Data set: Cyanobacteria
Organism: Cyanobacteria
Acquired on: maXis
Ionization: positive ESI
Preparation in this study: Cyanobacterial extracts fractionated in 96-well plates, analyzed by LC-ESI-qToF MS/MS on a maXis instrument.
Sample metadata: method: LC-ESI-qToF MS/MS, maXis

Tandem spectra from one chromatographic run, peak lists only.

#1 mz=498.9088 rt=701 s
mz,Height
101.0563,8
107.9675,9
158.9659,19
163.0687,7
198.0922,8
199.7906,10
226.9494,100
227.9541,10
228.9550,8
242.2913,6
252.8717,7
270.2393,7
294.9506,9
327.2286,11
362.9280,15
430.9103,7
435.8952,10
437.5049,6
455.3429,8
456.3326,10
457.3307,6
459.3998,6
466.8313,6
480.4891,8
495.5710,9
496.5556,7
496.8083,7
497.3646,12

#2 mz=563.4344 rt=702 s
mz,Height
158.9625,8
167.1427,5
209.1307,7
225.1178,6
226.9505,33
227.9517,5
263.1640,6
285.2452,5
294.9318,16
307.1789,5
310.2950,5
318.2404,5
362.9227,36
376.3004,5
424.3620,5
429.3524,6
430.9107,27
494.3925,5
497.2821,7
498.3924,8
510.5563,7
526.8522,5
540.9572,5
547.1363,6
560.4467,5
560.5800,8
561.4072,27
563.4284,100

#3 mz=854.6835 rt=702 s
mz,Height
158.9660,79
226.9492,83
253.0883,53
297.0977,74
311.9274,47
313.1132,47
368.2856,62
423.3417,53
430.9253,54
432.3122,60
456.2951,60
512.9788,49
544.2861,59
616.4193,55
622.2543,48
647.4534,53
650.4340,74
652.4597,67
684.0148,52
685.5305,57
702.8779,49
783.1890,51
792.4684,51
809.8254,48
811.9849,48
850.5961,55
852.5342,69
852.5980,100

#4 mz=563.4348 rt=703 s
mz,Height
145.0998,6
158.9638,20
164.0717,7
195.1117,6
226.9501,25
238.1146,7
294.9387,17
309.1392,7
309.2372,8
362.9266,34
430.9123,15
497.3489,7
497.3790,6
498.8824,5
501.4182,5
503.7300,8
503.8060,6
505.5632,6
507.2787,7
529.3773,8
534.7074,6
560.3899,6
560.4548,6
560.5444,7
561.4103,36
561.5690,5
563.4265,100

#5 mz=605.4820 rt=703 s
mz,Height
111.0480,8
144.9896,11
158.9647,9
164.9371,9
254.2803,8
263.1329,12
268.2871,9
282.3249,10
291.1380,9
293.2099,10
295.2823,8
315.1841,10
349.2526,10
375.2125,9
439.5056,9
448.3794,8
455.5006,8
497.3844,8
499.3751,9
508.5302,11
510.9164,8
520.5732,15
558.4094,11
591.5569,8
602.4472,11
603.4122,38
603.4492,29
605.4737,100

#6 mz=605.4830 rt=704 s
mz,Height
142.9380,18
164.9216,19
169.1920,22
226.9476,18
249.1142,20
279.1209,18
282.1374,19
282.3200,21
283.1446,17
301.0491,18
301.1769,17
347.1687,19
421.7785,18
434.8650,18
483.4093,20
491.3463,19
517.4194,19
526.1076,19
529.4776,19
534.4601,29
538.5754,20
602.3359,25
602.4452,36
602.5303,41
603.3984,57
603.4587,100
603.5458,36
603.9702,19

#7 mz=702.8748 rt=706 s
mz,Height
146.1178,10
158.9621,32
222.1972,9
226.9487,54
227.9527,8
261.2136,9
265.2663,11
294.9303,12
295.1619,9
348.1181,8
362.9233,14
377.2499,8
380.2014,13
419.2431,10
430.9126,100
431.9054,12
498.8985,14
532.2694,11
564.4823,12
566.8844,23
568.3761,9
637.3904,11
638.3779,12
698.9731,10
699.4942,14
699.6347,8
699.7365,9
700.5037,10

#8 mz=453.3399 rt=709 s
mz,Height
158.1070,8
178.9861,9
187.0334,100
188.0379,9
190.9740,11
226.2593,11
226.9519,8
252.1605,8
300.8894,9
315.1936,8
317.2393,11
336.3904,8
337.8632,8
352.8351,9
368.3646,10
385.3005,23
386.1778,8
398.3266,9
413.2572,8
449.9723,8
450.4579,8

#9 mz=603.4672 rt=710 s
mz,Height
98.0576,1
146.1230,1
199.9539,1
214.1429,1
226.9502,4
232.1359,1
245.0379,1
249.1471,1
253.0409,1
291.1846,2
293.2064,1
313.2682,2
337.1222,1
362.9290,2
396.9231,1
430.9165,1
439.3012,2
441.3561,1
547.3838,1
571.3616,1
592.4142,1
600.3862,2
600.4333,1
600.4680,1
600.5337,1
601.4415,8
601.5558,1
603.4599,100

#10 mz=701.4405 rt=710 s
mz,Height
109.0311,13
122.9851,12
158.9626,44
226.9503,100
243.1007,13
294.9440,13
307.0988,12
321.2127,14
322.1695,13
341.0181,13
343.2233,11
362.9295,19
374.2377,11
429.3401,11
430.9164,57
431.9130,22
498.9032,19
534.2841,12
566.9361,11
634.8844,11
635.8828,19
637.4145,16
669.4761,13
697.4362,11
697.6459,11
698.4981,14
699.4815,16
699.5740,16

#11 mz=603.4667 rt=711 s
mz,Height
137.1139,1
158.9641,2
164.9191,1
165.0521,1
171.0066,1
225.0700,1
226.9500,1
228.9595,1
268.9688,1
291.1913,7
292.1937,2
300.3141,1
344.2195,1
362.9211,1
411.3913,1
430.9118,2
445.3918,1
469.3289,1
531.2471,1
532.4705,1
533.3962,1
536.5912,1
569.8256,1
600.3920,1
600.4686,1
600.5435,1
601.4410,9
603.4593,100

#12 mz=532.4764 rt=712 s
mz,Height
92.9636,15
158.9594,48
166.0842,17
189.0894,71
226.9515,100
226.9881,22
254.1089,18
277.1715,15
283.3256,17
305.1798,20
326.8699,15
353.1728,20
362.9284,16
387.9176,15
398.3676,16
399.2262,16
427.3208,49
449.3195,15
450.2946,23
454.3626,16
480.5021,17
490.3717,18
511.3526,23
529.3974,25
530.3137,20
530.3718,25
530.5292,72
532.4711,23

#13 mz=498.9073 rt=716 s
mz,Height
81.8778,2
158.9631,8
204.8897,2
226.9510,100
227.1766,3
227.9513,8
228.9603,2
294.9406,4
301.2187,3
333.1906,3
353.3301,2
362.9248,16
363.9240,3
364.9377,3
385.2919,2
430.9089,4
431.3281,2
443.3320,2
453.0191,3
455.1337,3
455.3308,2
456.3635,2
461.2920,2
495.5659,10
496.3227,5
496.5666,6
496.8387,4
497.3671,3

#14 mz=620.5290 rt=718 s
mz,Height
171.1159,8
207.1004,14
208.0975,13
221.1191,6
225.1118,7
226.9512,9
235.1355,7
264.2597,6
282.3138,6
291.2072,6
311.2990,7
352.8924,6
365.1690,9
379.1795,7
447.3809,7
479.3729,7
488.8865,6
492.3588,6
522.4619,7
553.2569,6
574.2672,6
579.0324,7
604.5479,6
617.4628,7
618.4062,11
618.4348,9
618.4818,7
620.5203,100

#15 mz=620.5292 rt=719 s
mz,Height
72.9516,5
125.1061,4
149.0891,5
150.0998,4
173.1365,4
207.0974,100
226.9498,10
254.2794,4
255.0915,5
275.1926,5
291.1944,4
293.2043,14
294.2049,5
304.2725,8
311.2132,5
318.2505,4
379.1784,5
430.9063,6
447.3654,6
494.6033,4
573.4889,6
602.4141,5
616.4865,4
617.4662,17
617.5684,8
618.4034,6
618.4786,12
618.6366,6

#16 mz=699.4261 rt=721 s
mz,Height
90.9784,12
158.9626,22
159.9598,11
193.0844,12
226.9502,100
294.9414,16
311.2893,15
311.9342,11
334.2045,11
337.1656,9
362.9281,32
430.9128,48
431.9148,26
498.8979,23
499.9172,10
517.2698,10
524.4514,11
564.4500,9
565.9406,9
566.8121,9
566.8870,13
567.8945,21
569.4890,9
594.9206,11
629.4837,9
630.4579,11
633.4931,11
695.5619,10

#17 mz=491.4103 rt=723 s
mz,Height
139.0388,37
158.9697,24
219.0876,25
221.1873,24
226.2512,28
226.9457,34
270.3124,17
419.2159,28
423.3133,24
442.3477,24
453.3332,20
453.3673,34
471.8119,27
472.3005,26
487.2230,25
488.3307,28
488.3777,17
489.3044,57
489.3823,100
489.8075,24

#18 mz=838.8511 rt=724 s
mz,Height
136.0738,10
151.0305,8
158.9624,18
179.1408,9
226.9506,100
237.1353,9
241.0964,9
294.9338,13
362.9231,14
372.7252,10
385.2011,9
430.9081,29
432.1294,8
465.2063,8
499.3473,9
512.3424,13
549.3583,8
566.8831,16
567.8909,10
634.8820,20
637.4065,9
644.4070,8
702.8593,25
746.5733,8
770.8531,10
792.7360,12
834.6041,11
835.5960,10

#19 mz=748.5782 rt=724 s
mz,Height
119.0804,38
163.1421,41
226.9506,66
253.0751,42
265.1044,41
277.1379,37
291.1980,36
362.9151,81
381.2968,45
390.2726,35
397.2276,36
431.9142,50
436.1978,36
517.3508,36
570.4901,42
581.4478,41
585.4543,39
663.4473,33
677.5688,36
678.6022,100
679.6008,56
709.3786,46
710.4003,54
745.5250,52
745.5613,46
745.8610,60
746.5419,40
746.8392,51

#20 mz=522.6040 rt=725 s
mz,Height
96.0515,41
117.0693,39
171.0609,37
226.9492,37
256.2672,41
270.3118,100
271.3153,39
275.0840,44
286.0183,41
298.2828,44
320.8591,41
385.1815,41
456.8428,64
484.3670,33
488.4570,36
497.2767,40
517.8986,39
519.3445,40
519.4035,35
520.4328,74
520.5361,50
520.5781,36

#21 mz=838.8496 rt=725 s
mz,Height
158.9610,23
216.9194,9
226.9480,100
245.1151,11
311.2066,11
362.9282,36
375.1846,9
430.9146,35
437.1402,9
449.1836,8
463.2121,8
525.4130,9
566.8867,42
567.8927,17
614.5317,8
634.8774,24
637.4243,8
639.4144,8
702.8619,61
703.6207,8
703.8654,13
770.8552,16
775.5306,8
834.6115,10
835.5013,10
835.5948,11
836.4830,8
836.6111,15

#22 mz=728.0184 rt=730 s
mz,Height
226.9501,7
263.2574,5
317.1976,5
320.8486,4
362.9353,4
371.1901,4
414.3392,5
417.1720,5
420.8796,5
422.8746,4
456.3076,4
461.1203,5
468.1435,4
519.4496,6
524.8208,4
573.7899,4
579.7985,5
589.5200,6
625.4802,5
659.7977,5
672.5120,4
685.4324,100
686.4391,61
687.4376,20
703.4751,6
725.3809,6
725.5074,7
725.7635,5

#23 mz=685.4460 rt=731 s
mz,Height
150.0558,44
151.0327,44
158.9633,58
175.0351,45
193.0793,42
217.0850,40
219.0926,55
226.9474,100
353.2800,41
362.9233,46
367.2689,40
397.3499,48
430.9125,56
448.9004,43
550.4355,41
602.4956,42
650.4086,44
664.4570,64
665.4609,55
671.8237,43
681.5322,43
682.3804,42
682.5165,99
683.3975,51
683.4539,76
683.4946,96
683.5358,94
683.5699,51

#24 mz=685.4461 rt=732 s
mz,Height
117.0949,24
123.1170,23
158.9589,52
174.0148,26
192.1066,25
226.9485,74
235.1376,41
249.1038,22
277.1737,23
430.9123,30
496.2746,30
512.6971,22
514.3570,24
561.4070,23
564.4293,26
566.3886,25
606.4701,24
617.5192,26
620.4283,50
669.2824,23
671.2354,28
681.6018,28
682.4786,24
682.4918,26
683.2205,24
683.4331,28
683.4929,25
683.5648,100

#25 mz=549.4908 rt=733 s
mz,Height
140.9551,54
226.2488,60
243.9910,51
251.0994,54
256.3113,68
260.8754,57
270.2685,53
276.9517,54
282.2701,54
313.1471,56
321.2398,60
337.8117,51
372.8127,53
412.0560,53
429.7319,59
456.8461,62
461.2726,57
466.1802,65
482.5223,51
507.3717,47
530.3828,85
531.7956,51
533.5872,54
546.3010,74
546.3736,57
547.3549,47
547.4590,100
547.8537,65

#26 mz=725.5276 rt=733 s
mz,Height
158.9589,2
203.0609,2
226.9583,2
252.8751,2
267.1201,2
277.2068,2
291.1877,2
355.1866,2
415.3321,2
422.8936,3
436.2300,2
438.3194,2
564.4198,2
658.9368,2
660.5472,2
672.0194,2
677.4739,2
685.4329,100
685.5172,4
685.6735,2
686.4354,45
686.6808,2
687.4432,9
692.9035,2
704.5322,2
707.4150,2
723.5503,4
725.5190,22

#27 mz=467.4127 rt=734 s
mz,Height
158.9596,5
171.1133,4
184.8901,6
214.2476,4
226.9524,4
243.2837,4
243.9485,5
256.0543,5
269.1909,7
270.3154,5
430.9019,4
465.2114,4
465.3821,7
467.4061,100

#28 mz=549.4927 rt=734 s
mz,Height
177.0931,6
183.2133,8
201.1235,6
208.9436,8
226.9491,11
254.2802,14
306.1507,8
313.1872,7
317.8362,6
375.1506,6
378.3727,6
393.3147,6
429.3212,6
438.1712,6
441.2911,5
469.9932,6
479.3859,7
481.9343,6
527.3503,9
546.4119,6
546.4502,5
546.5564,10
547.3132,7
547.3986,6
547.4630,11
547.5712,5
547.8395,6
549.4861,100

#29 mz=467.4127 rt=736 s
mz,Height
121.1203,7
180.9946,7
226.9522,13
243.9422,6
265.9642,7
294.9402,6
301.1700,7
354.0859,7
400.9977,7
464.3745,7
465.5118,14
465.7738,6
467.4073,100

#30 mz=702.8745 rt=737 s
mz,Height
158.9619,24
158.9916,4
226.9487,36
294.9375,8
305.1731,4
362.9239,25
363.9323,7
379.1977,6
416.2607,4
430.9124,100
431.9162,9
432.9239,6
498.8976,28
540.4600,4
566.8901,15
566.9515,4
567.8869,5
634.8773,5
637.4044,5
659.3818,5
682.5308,7
683.5417,8
683.6741,5
684.5470,5
699.4841,15
700.4208,5
700.4905,7
700.5388,11
